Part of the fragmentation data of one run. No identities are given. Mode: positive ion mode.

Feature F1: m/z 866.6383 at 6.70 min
184.074 = 1030; 808.581 = 9999; 866.631 = 1644

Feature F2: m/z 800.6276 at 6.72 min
184.073 = 1667; 742.571 = 9999; 800.617 = 2488

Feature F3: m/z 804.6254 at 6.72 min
184.073 = 9999; 599.501 = 363; 605.543 = 420; 619.566 = 541; 621.483 = 1886; 663.530 = 309;
745.473 = 2105; 746.572 = 9413; 772.580 = 357; 782.565 = 518; 783.560 = 300; 784.584 = 609;
785.579 = 448

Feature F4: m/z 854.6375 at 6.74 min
184.073 = 1096; 796.584 = 9999; 854.640 = 1938

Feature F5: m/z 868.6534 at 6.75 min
184.073 = 1070; 810.598 = 9999; 868.647 = 1781

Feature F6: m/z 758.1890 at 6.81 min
125.000 = 291; 184.073 = 9999; 185.076 = 546; 756.146 = 241

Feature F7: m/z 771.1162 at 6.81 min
125.001 = 220; 184.073 = 9610; 185.076 = 1688; 186.078 = 767; 577.510 = 291; 599.500 = 775;
723.490 = 1066; 758.575 = 262; 760.583 = 9999; 761.584 = 6546; 762.586 = 7993; 763.591 = 5153;
764.596 = 1612; 768.120 = 209

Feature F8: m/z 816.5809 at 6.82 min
184.073 = 1121; 506.361 = 133; 577.517 = 93; 611.541 = 131; 631.553 = 208; 633.517 = 384;
651.523 = 106; 674.424 = 86; 757.510 = 1405; 758.564 = 4213; 810.583 = 103; 816.579 = 9999

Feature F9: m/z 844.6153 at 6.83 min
184.073 = 1888; 185.075 = 125; 784.579 = 69; 785.542 = 56; 785.574 = 66; 785.597 = 64;
786.592 = 2044; 834.600 = 499; 835.601 = 1289; 836.604 = 1246; 837.607 = 476; 841.934 = 101;
844.617 = 9999

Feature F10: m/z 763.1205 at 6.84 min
86.097 = 232; 125.000 = 407; 184.074 = 9999; 185.076 = 3224; 186.078 = 1696

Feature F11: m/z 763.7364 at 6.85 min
125.000 = 308; 184.074 = 9999; 185.077 = 4700; 186.078 = 3524; 187.081 = 474; 760.582 = 211;
761.131 = 341

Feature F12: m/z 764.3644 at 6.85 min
184.074 = 9999; 185.076 = 4345; 186.077 = 4704; 187.082 = 956; 579.532 = 2607; 760.588 = 997;
761.597 = 697; 762.135 = 464

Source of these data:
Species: Homo sapiens
Study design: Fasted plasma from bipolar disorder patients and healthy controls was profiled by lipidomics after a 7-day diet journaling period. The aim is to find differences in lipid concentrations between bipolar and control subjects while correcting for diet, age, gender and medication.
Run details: material: fasted plasma; method: positive mode QTOF; clinical group: bipolar disorder (type I)
Dataset: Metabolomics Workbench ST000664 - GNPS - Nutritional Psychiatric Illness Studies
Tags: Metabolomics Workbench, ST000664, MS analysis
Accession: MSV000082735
